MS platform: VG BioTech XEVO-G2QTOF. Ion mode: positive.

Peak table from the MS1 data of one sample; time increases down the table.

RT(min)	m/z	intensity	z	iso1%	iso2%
12.66	104.107	8.1e2	-	-	-
12.66	240.161	4.8e2	-	-	-
12.66	234.965	4.4e2	-	-	-
12.66	289.142	5.2e2	-	-	-
12.67	236.142	3.5e2	-	-	-
12.68	130.160	3.2e2	-	-	-
12.69	254.152	3.5e2	-	-	-
12.69	233.075	3.5e2	-	-	-
12.69	153.133	4.1e2	-	-	-
12.70	234.962	6.3e2	-	-	-
12.70	349.174	4.7e2	-	-	-
12.71	351.193	4.1e2	-	-	-
12.71	225.167	4.4e2	-	-	-
12.72	225.172	4.3e2	-	-	-
12.73	349.179	4.7e2	-	-	-
12.73	124.087	6.5e2	-	-	-
12.73	240.159	3.1e2	-	-	-
12.74	365.172	3.9e2	-	-	-
12.74	289.143	5.6e2	-	-	-
12.74	236.142	3.1e2	-	-	-
12.74	367.188	3.1e2	-	-	-
12.75	349.172	3.5e2	-	-	-
12.76	102.129	6.8e2	-	-	-
12.77	236.964	4.3e2	-	-	-
12.77	158.120	6.3e2	-	-	-
12.77	226.179	3.9e2	-	-	-
12.77	249.043	4.8e2	-	-	-
12.77	391.050	3.4e2	-	-	-
12.77	441.124	8.5e2	-	-	-
12.77	411.096	7.8e2	-	-	-
12.77	975.544	7.5e2	-	-	-
12.77	182.022	7.4e2	-	-	-
12.77	169.044	5.1e2	-	-	-
12.77	393.055	4.7e2	-	-	-
12.77	351.074	4.0e2	-	-	-
12.77	341.896	4.0e2	-	-	-
12.77	487.223	3.7e2	-	-	-
12.77	497.229	3.6e2	-	-	-
12.77	412.099	3.5e2	-	-	-
12.77	275.990	3.1e2	-	-	-
